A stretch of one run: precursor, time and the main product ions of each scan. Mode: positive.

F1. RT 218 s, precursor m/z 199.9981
strong (>30%): 200.000
medium (5-30%): 176.981 158.970 125.001 183.885 137.065 193.052 152.955 179.062 155.107 178.967 157.109 156.968 147.081

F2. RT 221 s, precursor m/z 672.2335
strong (>30%): 649.213 631.212 481.193
medium (5-30%): 439.187 545.205 457.188 499.201 650.221 621.228 479.166 377.176 413.199 525.173 395.192

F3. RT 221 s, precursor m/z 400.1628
strong (>30%): 134.061 400.163 296.116
medium (5-30%): 135.063 135.046 258.304 286.962 235.137 349.053 353.872
weak (<5%): 134.091 171.073 185.117 287.057

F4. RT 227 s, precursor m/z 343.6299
strong (>30%): 263.095 259.113 288.087 258.040 254.089 197.027 208.080 316.086 227.056 329.097 207.049 215.097 272.051 265.078

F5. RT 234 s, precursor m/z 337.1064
strong (>30%): 337.107
medium (5-30%): 310.915 298.060 259.087 294.118 262.102 312.919 315.104 317.894 285.102 295.053 299.915 332.087 277.162

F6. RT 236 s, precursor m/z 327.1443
strong (>30%): 327.147
medium (5-30%): 271.094 223.098 284.098 223.078 244.112 243.105 285.115
weak (<5%): 137.052 297.116 196.082 286.970 213.077 215.065

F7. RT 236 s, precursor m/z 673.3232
strong (>30%): 533.242 325.221 465.304
medium (5-30%): 183.120 534.242 209.134 466.309 326.223 405.242 569.316 283.167 447.288 133.103 197.135

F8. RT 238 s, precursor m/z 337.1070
strong (>30%): 337.106
medium (5-30%): 297.075 177.052 219.020 294.917 223.155 212.115 316.078 321.116
weak (<5%): 124.087 257.114 128.108 285.119 317.107

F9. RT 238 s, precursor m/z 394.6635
strong (>30%): 352.096 340.122 279.143 270.144
medium (5-30%): 243.100 301.118 275.045 393.121 155.112 281.171 324.093 261.113 352.222 111.043

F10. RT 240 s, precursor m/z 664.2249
strong (>30%): 340.120 664.223 502.168 341.123
medium (5-30%): 310.073 661.195 325.090 311.082 284.061
weak (<5%): 503.190 342.125 337.114 542.183 298.075

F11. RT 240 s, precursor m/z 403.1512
strong (>30%): 120.045
medium (5-30%): 403.151 343.679 360.070 385.455 401.151 138.100 300.113 356.902 338.089 179.069 231.939 321.143 170.925

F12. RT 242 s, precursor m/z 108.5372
strong (>30%): 98.512 87.005
medium (5-30%): 96.010 79.520 106.500
weak (<5%): 98.585

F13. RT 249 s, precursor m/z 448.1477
strong (>30%): 396.148 426.156
medium (5-30%): 279.043 158.997 387.146 405.148 261.025 243.021 170.998 107.083 369.211 345.163 398.135 426.653

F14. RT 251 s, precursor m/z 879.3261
strong (>30%): 879.327
medium (5-30%): 288.093 310.068 639.255 876.386 207.073 876.312 290.142 273.063 876.827 242.122 718.278 717.265 875.356

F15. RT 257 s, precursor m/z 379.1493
strong (>30%): 347.127 316.127 177.008 325.132 307.121
medium (5-30%): 158.999 98.976 294.128 299.114 219.016 285.128 161.061 348.132 95.050

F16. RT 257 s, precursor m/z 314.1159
strong (>30%): 149.061 291.101 273.099
medium (5-30%): 282.095 314.115 209.100 226.093 238.098 208.088 285.057 161.088 231.204 247.110 207.091

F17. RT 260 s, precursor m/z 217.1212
strong (>30%): 217.118
medium (5-30%): 193.063 179.047 204.061 170.041 196.054 213.953 156.028 205.038 184.039 197.011 134.888 143.029 161.035

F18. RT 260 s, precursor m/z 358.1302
strong (>30%): 358.133 286.074 215.061
medium (5-30%): 214.052 287.073 243.054 221.083 286.040 356.121 258.077 316.159 282.099 339.655 349.108

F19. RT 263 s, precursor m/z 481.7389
strong (>30%): 481.740
medium (5-30%): 472.735 473.233 466.733 467.745
weak (<5%): 251.067 474.740 453.228 473.756 315.135 458.746 271.093 411.199 305.122

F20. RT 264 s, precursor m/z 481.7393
strong (>30%): 481.740
medium (5-30%): 473.235 235.136 276.114 134.063 149.064 467.228 472.736
weak (<5%): 231.094 398.710 438.163 474.745 408.860 424.212

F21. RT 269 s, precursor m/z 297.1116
strong (>30%): 297.110
medium (5-30%): 282.096 265.076 83.971 274.054 147.078 170.065 211.214 175.035 244.995 158.071 208.109 222.947 277.099

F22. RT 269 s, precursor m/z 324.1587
strong (>30%): 324.158
medium (5-30%): 281.079 285.118 297.113 271.107
weak (<5%): 257.129 300.096 255.057 190.088 266.052 105.033 227.040 269.067 282.124

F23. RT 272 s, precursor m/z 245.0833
strong (>30%): 245.082
medium (5-30%): 175.039 191.034 203.035 147.047 217.051 203.067 217.087
weak (<5%): 229.085 189.097 161.062 187.038 174.070 229.050

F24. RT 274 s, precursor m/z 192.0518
strong (>30%): 169.035 178.041
medium (5-30%): 190.050 128.064 187.046 169.004 180.028 160.032 189.989 150.045 156.056 172.179 177.973 151.022

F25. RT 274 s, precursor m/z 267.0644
strong (>30%): 267.067
medium (5-30%): 141.022 235.064 245.076 251.203 195.084 83.051 175.073 253.005 265.115 176.967 184.975 195.137 217.032

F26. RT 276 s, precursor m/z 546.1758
strong (>30%): 302.101 267.063
medium (5-30%): 303.105 304.120 508.496 337.120 301.103 305.248 287.330 175.036 171.117 285.072 457.123 297.090

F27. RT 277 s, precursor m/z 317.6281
strong (>30%): 283.105 238.107
medium (5-30%): 295.112 243.097 252.102 229.098 234.096 269.105 216.113 261.106 155.058 265.093 97.992 230.096

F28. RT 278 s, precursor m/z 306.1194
strong (>30%): 283.105 267.064 245.083 285.080 242.079 217.097 229.101
medium (5-30%): 291.069 295.108 291.094 264.041 243.094 207.085 252.102

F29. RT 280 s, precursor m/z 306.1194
strong (>30%): 134.061
medium (5-30%): 259.099 267.065 304.047 191.084 121.028 260.097 198.130 283.112 285.056 290.083 192.086 273.063 281.079

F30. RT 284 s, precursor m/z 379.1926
strong (>30%): 159.009
medium (5-30%): 379.193 95.010
weak (<5%): 160.012 161.002

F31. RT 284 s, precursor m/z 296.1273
strong (>30%): 296.124
medium (5-30%): 253.088 267.079 135.118 228.901 283.098 213.043 294.110 235.042 75.001 193.110 233.051
weak (<5%): 254.094 156.065

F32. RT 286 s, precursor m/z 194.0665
strong (>30%): 171.049 180.055 153.038 161.035 162.049
medium (5-30%): 135.041 176.057 152.930 152.018 152.035 134.014 168.058 176.979 173.036

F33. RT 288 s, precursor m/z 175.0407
strong (>30%): 175.040 171.055
medium (5-30%): 112.977 162.049 91.056 119.049 137.016 172.055 156.963 147.042 133.056 151.017
weak (<5%): 163.210 95.004

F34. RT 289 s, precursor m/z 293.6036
strong (>30%): 282.095 175.041 252.156
medium (5-30%): 248.080 206.077 238.152 237.135 137.059 239.103 251.069 189.090 198.076 146.067 291.818

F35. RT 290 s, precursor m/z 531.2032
strong (>30%): 493.184 499.183 501.183 486.193 490.175 499.685 477.186 483.170 161.061 477.692 490.681
medium (5-30%): 494.189 486.692 427.212

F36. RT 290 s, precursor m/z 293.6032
strong (>30%): 282.096
medium (5-30%): 291.100 175.125 95.013 249.004 273.303 175.036 212.101 207.083 252.152 118.045 155.052 251.080 282.324

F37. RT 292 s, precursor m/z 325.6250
strong (>30%): 324.084 290.085 229.085 239.070 203.032 285.125 247.086
medium (5-30%): 301.930 201.004 251.071 263.909 272.938 273.309 314.371

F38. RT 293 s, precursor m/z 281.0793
strong (>30%): 281.076 144.079
medium (5-30%): 259.109 259.054 278.032 233.112 120.082 133.060 205.036 261.144 242.041 272.062 190.990 206.067

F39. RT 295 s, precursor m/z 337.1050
strong (>30%): 337.102
medium (5-30%): 310.071 226.085 264.169 155.053 294.917 227.130 271.120 335.235 308.921 273.088 158.015 209.139 250.032

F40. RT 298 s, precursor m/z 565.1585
strong (>30%): 294.075
medium (5-30%): 272.092 346.056 295.074 364.069 257.068 331.039 273.098 261.179 259.102 525.039 552.115
weak (<5%): 507.527 124.087

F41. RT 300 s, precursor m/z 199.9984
strong (>30%): 158.004 199.998 176.986 176.014
medium (5-30%): 194.998 152.954 159.976 83.048 158.954 194.046 87.030 158.095 172.115 135.967

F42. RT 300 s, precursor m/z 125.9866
strong (>30%): 84.959 102.971
medium (5-30%): 125.988 101.018 102.945
weak (<5%): 116.969

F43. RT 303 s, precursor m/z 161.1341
strong (>30%): 161.136 119.085
medium (5-30%): 133.101 140.091 107.086 84.952
weak (<5%): 118.977

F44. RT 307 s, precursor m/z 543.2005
strong (>30%): 283.095 507.497
medium (5-30%): 498.490 519.007 284.098 498.999 510.008 395.479 282.089 442.507 494.245 381.681 451.494 95.010

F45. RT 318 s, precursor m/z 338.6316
strong (>30%): 337.107 243.095
medium (5-30%): 274.098 98.976 234.095 158.014 116.986 225.076 287.095 223.084 252.100 336.124 171.079 205.051

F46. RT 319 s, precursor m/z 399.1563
strong (>30%): 150.056 399.156 234.113
medium (5-30%): 168.066 187.077 151.058 232.097 145.066 167.060 235.119
weak (<5%): 119.048 167.081 377.089 143.086

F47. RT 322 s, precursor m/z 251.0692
strong (>30%): 251.069
weak (<5%): 134.066

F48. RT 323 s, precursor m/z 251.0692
strong (>30%): 251.069

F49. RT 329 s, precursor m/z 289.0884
strong (>30%): 275.077 266.073
medium (5-30%): 257.067 229.087 251.069 248.061 175.039 276.081 285.044 211.076
weak (<5%): 278.085 269.079 287.088 170.042

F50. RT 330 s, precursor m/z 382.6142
strong (>30%): 371.107 266.072 380.112
medium (5-30%): 303.056 257.067 275.078 362.103 229.089 372.108 248.060 281.082 365.136
weak (<5%): 211.076 175.041

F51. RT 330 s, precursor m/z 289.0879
strong (>30%): 275.078 266.073
medium (5-30%): 229.088 257.067 251.070 161.037 276.081 287.082 213.057 211.076 284.082 278.079 285.043
weak (<5%): 187.038

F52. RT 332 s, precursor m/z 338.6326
strong (>30%): 337.107 158.015 176.025 98.977 140.001 134.997 116.987
medium (5-30%): 181.029 243.103 234.090 256.087 199.038 159.016 200.079

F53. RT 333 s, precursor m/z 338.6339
strong (>30%): 337.102 158.014 116.986 98.975 176.027 134.996
medium (5-30%): 199.042 140.003 265.100 181.029 261.065 197.099 256.086 153.008

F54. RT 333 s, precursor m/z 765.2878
strong (>30%): 537.211 538.212
medium (5-30%): 251.069 229.091 539.217
weak (<5%): 648.245 555.215 269.080

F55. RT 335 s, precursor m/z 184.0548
strong (>30%): 161.037 170.043 179.048 159.972
medium (5-30%): 97.971 113.965 152.038 171.786 155.084 170.015 126.046 138.017 172.962 155.178

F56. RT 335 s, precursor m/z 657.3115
strong (>30%): 657.309
medium (5-30%): 413.180 227.088
weak (<5%): 453.204 414.166 245.135 374.186 542.673 432.236 227.134 337.109 432.500 355.137 376.669

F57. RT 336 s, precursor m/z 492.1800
strong (>30%): 264.101 489.225
medium (5-30%): 282.111 265.105 251.071 490.231 401.244 269.079 445.243 229.087 402.248
weak (<5%): 446.236 252.068 373.185

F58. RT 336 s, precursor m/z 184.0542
strong (>30%): 170.043 161.038 105.034 179.049
medium (5-30%): 182.049 152.031 115.060 113.962 159.968 155.085 105.018 160.047 133.044 142.069

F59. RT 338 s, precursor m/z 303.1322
strong (>30%): 287.081 269.071 270.074 249.116 240.109 281.077 258.079 286.075 244.065 262.104 290.084 288.085 229.089 301.164

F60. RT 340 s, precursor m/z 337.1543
strong (>30%): 337.156
weak (<5%): 235.080 241.085 335.064 132.086 261.025 316.059 213.072 224.085 111.047 256.096 257.082 328.153 210.061

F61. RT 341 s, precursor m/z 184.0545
strong (>30%): 170.043
medium (5-30%): 161.039 179.047 182.052 90.880 159.966 182.201 98.982 144.000 172.971 164.129 143.020 141.958 157.075

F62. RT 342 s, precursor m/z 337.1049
strong (>30%): 337.105
medium (5-30%): 234.094 315.110 253.079 229.091 211.078 305.085 294.092 201.019 111.045 328.135 324.101 177.012 314.944

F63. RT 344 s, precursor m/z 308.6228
strong (>30%): 243.099 234.093 256.088 229.099
medium (5-30%): 274.098 305.088 252.105 81.033 265.090 225.087 275.074 195.087 264.111 213.065

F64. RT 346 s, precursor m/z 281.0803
strong (>30%): 281.080

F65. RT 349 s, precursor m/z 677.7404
strong (>30%): 419.651 196.114 351.076 416.121 420.153 548.695 536.161 181.089 549.197
medium (5-30%): 333.067 432.186 536.662 305.088 259.098

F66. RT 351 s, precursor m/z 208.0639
strong (>30%): 185.049 194.055 143.997 208.067
medium (5-30%): 162.005 125.988 167.015 197.964 196.987 154.045 170.025 197.059 182.099 176.046

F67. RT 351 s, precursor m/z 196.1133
strong (>30%): 170.044 161.038 196.116 179.048 193.059 181.090
medium (5-30%): 194.056 180.083 182.048 173.049 192.985 107.034 182.089 167.071

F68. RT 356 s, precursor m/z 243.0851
strong (>30%): 175.040 227.077 232.078 113.963 128.069 189.055
medium (5-30%): 240.104 199.079 147.008 229.084 156.972 159.041 187.076 213.060

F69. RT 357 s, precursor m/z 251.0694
strong (>30%): 251.072
medium (5-30%): 187.020 227.079 238.095 213.073 230.291 199.049 234.114 245.092 211.011 217.950 222.957 177.048 198.921

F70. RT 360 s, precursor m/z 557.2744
strong (>30%): 367.190 557.277 313.145 368.194 145.104 161.060
medium (5-30%): 201.125 349.183 95.047 171.116 185.133 235.150 271.172 293.186

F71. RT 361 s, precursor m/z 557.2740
strong (>30%): 316.120 345.071 367.194 229.093 317.128 185.134 346.070
medium (5-30%): 286.070 349.066 211.079 297.194 171.081 303.046 187.149

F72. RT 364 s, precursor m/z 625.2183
strong (>30%): 392.131 262.077 280.088 383.124 504.174 271.082
medium (5-30%): 504.674 289.091 386.135 505.172 393.131 225.094 384.128 210.070

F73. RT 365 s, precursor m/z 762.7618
strong (>30%): 265.085 520.167 520.668
medium (5-30%): 512.169 399.120 400.127 391.121 512.672 521.169 288.085 266.088 408.125 279.081 523.175

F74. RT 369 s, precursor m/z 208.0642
strong (>30%): 185.049 176.044
medium (5-30%): 208.063 194.050 167.036 144.000 167.076 158.031 194.100 197.053 125.000 181.224 176.990 84.960

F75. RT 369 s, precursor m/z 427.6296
strong (>30%): 416.122 296.080 379.072 287.073 259.098 425.126
medium (5-30%): 417.126 333.066 278.074 407.112 315.053 288.081 243.068 305.079

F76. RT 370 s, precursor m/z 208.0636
strong (>30%): 176.044 185.049 167.038
medium (5-30%): 194.054 143.996 205.088 148.052 199.062 197.063 139.024 161.999 195.093 175.795 179.043

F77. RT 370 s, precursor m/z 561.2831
strong (>30%): 303.199 81.031 259.101
medium (5-30%): 304.198 337.099 243.175 304.151 281.077 163.151 559.346 147.120 244.177 229.088 260.098

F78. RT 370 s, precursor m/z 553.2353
strong (>30%): 495.190 553.232 465.147
medium (5-30%): 550.220 480.167 496.197 477.187 297.065 447.138 551.214 312.090 208.114 497.204 466.155

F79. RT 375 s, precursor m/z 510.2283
strong (>30%): 280.132
medium (5-30%): 510.229 281.137 281.082 286.122 251.067 264.138 282.084 267.099 213.053 492.229 299.094 272.096
weak (<5%): 437.200

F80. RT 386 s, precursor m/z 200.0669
strong (>30%): 177.050 200.069 186.051 168.049
medium (5-30%): 191.063 176.981 183.078 185.047 197.038 174.966 171.080 198.056 150.027 188.058

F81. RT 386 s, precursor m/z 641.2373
strong (>30%): 399.144 297.076
medium (5-30%): 315.085 400.147 233.083 397.164 298.076 316.090
weak (<5%): 243.103 275.094

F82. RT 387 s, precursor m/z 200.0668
strong (>30%): 177.049 186.054 158.007 200.066 185.056 197.058 171.078 183.080 158.959 176.014 176.981 155.086 175.978
medium (5-30%): 191.060

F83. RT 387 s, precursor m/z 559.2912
strong (>30%): 499.270 559.287 397.202 161.059 187.113
medium (5-30%): 500.272 353.176 337.181 229.159 519.196 353.210 272.050 311.126 279.178

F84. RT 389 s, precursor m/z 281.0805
strong (>30%): 281.084
medium (5-30%): 109.067 279.174 134.977 115.054 137.970 158.997 258.081 185.086 163.110 249.127 181.089 151.152 238.944

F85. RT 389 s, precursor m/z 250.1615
strong (>30%): 250.161 234.131
medium (5-30%): 235.138 220.117 194.095 196.005 195.105 232.108 205.092 165.015 233.103 219.105 157.082 220.083

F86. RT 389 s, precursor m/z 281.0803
strong (>30%): 281.084
medium (5-30%): 247.110 231.098 279.098 158.015 258.080 153.058 256.080 272.070 235.138 264.052 90.980 131.054 133.107

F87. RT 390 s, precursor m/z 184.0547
strong (>30%): 170.042 179.047 161.039
medium (5-30%): 159.968 155.087 182.052 133.041 147.040 84.962 150.047 115.058 170.961 172.044 182.073

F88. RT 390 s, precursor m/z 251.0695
strong (>30%): 251.066 234.130 181.091 196.114
medium (5-30%): 235.137 208.112 234.951 195.061 178.065 221.116 226.982 219.970 143.142 220.111

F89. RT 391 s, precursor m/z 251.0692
strong (>30%): 234.126 181.089 239.066 235.128 188.971 235.217 130.996 217.188 83.050 135.117 165.073
medium (5-30%): 213.037 227.078 177.055

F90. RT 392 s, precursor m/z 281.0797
strong (>30%): 281.081
medium (5-30%): 257.114 259.087 270.093 184.942 194.935 270.928 185.052 218.024 211.076 258.075 251.929 266.154 174.963

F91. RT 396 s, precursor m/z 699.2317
strong (>30%): 376.117 346.105 324.123
medium (5-30%): 347.113 377.119 354.135 325.128 294.078 376.060
weak (<5%): 259.173 361.231 364.113 346.054 416.103

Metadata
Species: Citrus sinensis
Instrument: maXis 4G
Preparation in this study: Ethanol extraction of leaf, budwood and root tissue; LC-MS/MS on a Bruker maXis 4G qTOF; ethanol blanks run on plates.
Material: Roots
Strain: Hamlin scion
Setting: orchard grove
Disease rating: 3.5
Health: Sick
Extract: ethanol
Genotype: rootstock Swingle
Data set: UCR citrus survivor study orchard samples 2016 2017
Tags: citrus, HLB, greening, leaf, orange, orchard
